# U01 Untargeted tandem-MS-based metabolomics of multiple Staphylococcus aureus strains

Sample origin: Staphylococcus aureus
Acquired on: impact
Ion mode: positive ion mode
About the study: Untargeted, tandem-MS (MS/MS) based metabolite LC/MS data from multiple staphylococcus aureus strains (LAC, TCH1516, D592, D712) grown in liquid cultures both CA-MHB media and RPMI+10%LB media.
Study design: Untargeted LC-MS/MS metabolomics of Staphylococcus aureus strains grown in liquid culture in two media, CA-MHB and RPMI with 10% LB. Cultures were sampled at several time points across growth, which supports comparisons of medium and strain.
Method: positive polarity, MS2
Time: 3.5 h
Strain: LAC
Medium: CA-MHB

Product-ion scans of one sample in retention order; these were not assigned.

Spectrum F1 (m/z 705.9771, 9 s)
FAINT (0-15%) | 84.0798 328.0846 551.2092 564.9501 576.7700 602.0198 622.0239 645.0132 678.0004
INTENSE (50-100%) | 644.0116

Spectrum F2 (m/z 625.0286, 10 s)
FAINT (0-15%) | 393.9709 415.9738 455.9862 475.9958 477.9890 540.0055 541.0098 558.0161
MODERATE (15-50%) | 623.0316
INTENSE (50-100%) | 622.0280

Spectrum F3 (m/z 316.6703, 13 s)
FAINT (0-15%) | 141.0857 159.0948 170.0964 187.0934 205.1049 252.1555 279.1649 298.1615
MODERATE (15-50%) | 191.0755
INTENSE (50-100%) | 169.0944

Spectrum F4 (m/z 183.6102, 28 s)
FAINT (0-15%) | 83.0595 86.0956 111.0729 116.0697
MODERATE (15-50%) | 93.0440
INTENSE (50-100%) | 110.0704

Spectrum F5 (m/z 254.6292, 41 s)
FAINT (0-15%) | 83.0565 84.0426 194.1303 245.1351
MODERATE (15-50%) | 125.0710 167.1193 196.1181 209.1046
INTENSE (50-100%) | 110.0702 195.1119

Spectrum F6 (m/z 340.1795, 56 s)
MODERATE (15-50%) | 130.0481 227.1011 249.0980 287.1235 288.1087 305.1340
INTENSE (50-100%) | 110.0702 155.0916 266.1252 323.1447

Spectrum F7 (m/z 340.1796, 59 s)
FAINT (0-15%) | 147.0764
MODERATE (15-50%) | 221.1022 248.1147 249.0983 288.1089 305.1365 323.1451
INTENSE (50-100%) | 110.0705 155.0922 266.1251

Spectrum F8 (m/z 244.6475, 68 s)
FAINT (0-15%) | 103.0512 129.1040 130.0613 198.1352
MODERATE (15-50%) | 84.0812 130.0852 147.1139 197.1213 217.1358
INTENSE (50-100%) | 120.0790

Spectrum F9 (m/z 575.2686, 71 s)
FAINT (0-15%) | 197.1286 198.0868 216.0974 245.0954 356.1078 486.2168
MODERATE (15-50%) | 133.0601 215.1393
INTENSE (50-100%) | 244.0923 373.1344

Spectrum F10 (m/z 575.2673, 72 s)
FAINT (0-15%) | 198.0878 245.0959 356.1090 374.1377 486.2179
MODERATE (15-50%) | 133.0605 215.1389 216.0973 373.1349
INTENSE (50-100%) | 244.0924

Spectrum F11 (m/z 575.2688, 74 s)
FAINT (0-15%) | 216.0995 331.1597 374.1396
MODERATE (15-50%) | 133.0601 225.1237 226.0822 356.1092 428.2144
INTENSE (50-100%) | 244.0928 373.1346

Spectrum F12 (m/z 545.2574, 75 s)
FAINT (0-15%) | 86.0935 199.1090 203.1021 213.0865 231.1158 244.1286 332.1448 344.1818
MODERATE (15-50%) | 215.1401
INTENSE (50-100%) | 230.1138

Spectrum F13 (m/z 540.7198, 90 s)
FAINT (0-15%) | 147.0752 189.0862 229.1162
MODERATE (15-50%) | 130.0503 156.1000 185.0543 245.0755 256.0931 262.1039
INTENSE (50-100%) | 201.1241

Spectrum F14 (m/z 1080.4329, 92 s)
FAINT (0-15%) | 262.1043 492.1935 589.2510 672.2792 690.2911 852.3243 934.3619
MODERATE (15-50%) | 579.2238 819.3417
INTENSE (50-100%) | 1080.4310

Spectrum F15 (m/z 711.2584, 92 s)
MODERATE (15-50%) | 167.0811 227.1018 321.1590 344.1831 349.1512 478.1965 595.2696 613.2838
INTENSE (50-100%) | 296.1245 413.2041

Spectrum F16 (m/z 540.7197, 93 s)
FAINT (0-15%) | 156.1006 202.1266 245.0734
MODERATE (15-50%) | 130.0497 147.0762 185.0560 199.0717 229.1193 262.1037
INTENSE (50-100%) | 201.1232

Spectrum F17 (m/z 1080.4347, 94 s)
FAINT (0-15%) | 484.1991 492.2010 690.2930 819.3429 852.3220
MODERATE (15-50%) | 502.2096 579.2245 672.2851 934.3604
INTENSE (50-100%) | 1080.4351

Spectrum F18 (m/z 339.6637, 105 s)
FAINT (0-15%) | 168.0292 189.0773 190.0613 193.0731 294.1204 305.1015
MODERATE (15-50%) | 217.0739 304.1038 322.1130
INTENSE (50-100%) | 235.0829

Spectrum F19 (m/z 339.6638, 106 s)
FAINT (0-15%) | 189.0749 193.0718 236.0856 294.1190 305.1038
MODERATE (15-50%) | 190.0614 217.0726 304.1032 322.1165
INTENSE (50-100%) | 235.0831

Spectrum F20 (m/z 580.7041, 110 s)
FAINT (0-15%) | 227.0717 343.1167
MODERATE (15-50%) | 130.0490 147.0760 185.0553 228.0999 245.0744 256.0905 262.1019
INTENSE (50-100%) | 201.1229

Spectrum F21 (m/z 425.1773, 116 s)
MODERATE (15-50%) | 134.0450 181.0592 185.0919 213.0845 217.0812 227.0645
INTENSE (50-100%) | 203.1024 231.0979 245.0776 346.1208

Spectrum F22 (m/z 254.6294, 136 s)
FAINT (0-15%) | 84.0459 86.0934 111.0719 141.0706 143.1175 190.1364 209.1028 227.1135 251.1521
INTENSE (50-100%) | 110.0698

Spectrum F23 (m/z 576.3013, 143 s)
FAINT (0-15%) | 110.0705 155.0924 500.2371 573.3130
MODERATE (15-50%) | 235.1190 266.1245 315.1719 363.1772
INTENSE (50-100%) | 217.1183 314.1707

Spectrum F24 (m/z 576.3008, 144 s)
MODERATE (15-50%) | 110.0704 155.0921 235.1186 259.1349 266.1244 315.1684 363.1769 500.2359
INTENSE (50-100%) | 217.1182 314.1704

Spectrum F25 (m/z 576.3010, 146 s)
MODERATE (15-50%) | 110.0706 155.0919 235.1184 259.1356 266.1251 315.1625 363.1772 500.2364
INTENSE (50-100%) | 217.1183 314.1703

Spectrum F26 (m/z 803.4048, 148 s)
FAINT (0-15%) | 266.1234 363.1777
MODERATE (15-50%) | 215.1387 217.1179 315.1728 419.7178 576.8015 577.3021
INTENSE (50-100%) | 314.1703 576.3002

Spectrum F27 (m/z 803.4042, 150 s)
FAINT (0-15%) | 363.1775
MODERATE (15-50%) | 215.1385 217.1183 266.1237 315.1723 419.7183 576.8026 577.3037
INTENSE (50-100%) | 314.1704 576.2997

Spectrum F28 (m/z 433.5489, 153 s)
MODERATE (15-50%) | 388.6685
INTENSE (50-100%) | 110.0701 217.1178 221.1034 285.1010 310.1425 332.6518 363.1782 388.1682 413.1580

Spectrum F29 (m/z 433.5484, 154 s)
MODERATE (15-50%) | 332.6526 363.1769 388.6692
INTENSE (50-100%) | 110.0700 217.1183 221.1031 285.1017 310.1421 388.1685 413.1593

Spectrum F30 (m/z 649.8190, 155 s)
FAINT (0-15%) | 235.1192 285.1006 363.1785 388.6689 649.8138
MODERATE (15-50%) | 315.1744 388.1682 413.1591
INTENSE (50-100%) | 217.1183 314.1707
